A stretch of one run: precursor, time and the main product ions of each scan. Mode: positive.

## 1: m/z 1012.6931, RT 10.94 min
- STRONG, over 10%: 283.2646 / 284.2677 / 1012.6996
- WEAK, up to 10%: 133.0850 / 239.2330

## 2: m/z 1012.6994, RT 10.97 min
- STRONG, over 10%: 283.2630 / 1012.6987
- WEAK, up to 10%: 239.2329 / 284.2666 / 1010.7003

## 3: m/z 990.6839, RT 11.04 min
- STRONG, over 10%: 283.2636 / 284.2665 / 990.6860
- WEAK, up to 10%: 988.6981

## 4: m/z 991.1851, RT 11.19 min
- STRONG, over 10%: 283.2640 / 991.1888
- WEAK, up to 10%: 284.2643

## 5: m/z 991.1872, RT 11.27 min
- STRONG, over 10%: 283.2640 / 991.1867
- WEAK, up to 10%: 284.2676 / 719.5020 / 988.7081

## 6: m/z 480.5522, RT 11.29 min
- STRONG, over 10%: 480.5506
- WEAK, up to 10%: 284.3254

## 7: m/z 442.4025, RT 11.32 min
- STRONG, over 10%: 442.4045
- WEAK, up to 10%: 439.5059

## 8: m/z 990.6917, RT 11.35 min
- STRONG, over 10%: 283.2625 / 990.6841
- WEAK, up to 10%: 239.2317 / 284.2694

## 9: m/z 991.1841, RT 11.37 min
- STRONG, over 10%: 283.2631 / 284.2678 / 991.1852
- WEAK, up to 10%: 988.2037

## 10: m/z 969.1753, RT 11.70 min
- STRONG, over 10%: 283.2646 / 969.1727
- WEAK, up to 10%: 284.2702 / 966.1837

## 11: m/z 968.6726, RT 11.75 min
- STRONG, over 10%: 283.2631 / 968.6717
- WEAK, up to 10%: 284.2665

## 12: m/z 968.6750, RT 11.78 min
- STRONG, over 10%: 283.2628 / 968.6736
- WEAK, up to 10%: 311.2939

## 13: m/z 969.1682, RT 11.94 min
- STRONG, over 10%: 283.2625 / 969.1733
- WEAK, up to 10%: 284.2640

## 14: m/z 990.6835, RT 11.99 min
- STRONG, over 10%: 283.2630 / 284.2647 / 990.6873
- WEAK, up to 10%: 239.2402 / 988.2183

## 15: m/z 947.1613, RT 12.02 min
- STRONG, over 10%: 283.2623 / 947.1604
- WEAK, up to 10%: 284.2664

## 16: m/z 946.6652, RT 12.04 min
- STRONG, over 10%: 283.2626 / 284.2647 / 946.6606
- WEAK, up to 10%: 239.2347 / 944.1864

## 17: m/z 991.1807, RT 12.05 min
- STRONG, over 10%: 283.2621 / 284.2681 / 991.1881
- WEAK, up to 10%: 239.2383 / 988.7088

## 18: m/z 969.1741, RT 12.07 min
- STRONG, over 10%: 283.2637 / 969.1750
- WEAK, up to 10%: 109.1010 / 133.0847 / 239.2382 / 284.2675 / 966.1909 / 966.7025 / 967.1867

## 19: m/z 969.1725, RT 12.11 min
- STRONG, over 10%: 283.2632 / 284.2684 / 969.1748
- WEAK, up to 10%: 239.2403 / 255.2312 / 285.2691 / 311.2976 / 966.1976 / 966.7002 / 967.1905

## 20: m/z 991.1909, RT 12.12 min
- STRONG, over 10%: 283.2642 / 284.2653 / 991.1870
- WEAK, up to 10%: 226.9524 / 499.3660 / 988.7012

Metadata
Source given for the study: food metagenome
Instrument: maXis
Preparation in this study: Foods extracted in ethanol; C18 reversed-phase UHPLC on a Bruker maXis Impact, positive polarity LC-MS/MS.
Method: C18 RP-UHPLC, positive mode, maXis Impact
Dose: 10x dilution
Extract: ethanol
Material: food
Study: FOOD Project - Plate 1
Keywords: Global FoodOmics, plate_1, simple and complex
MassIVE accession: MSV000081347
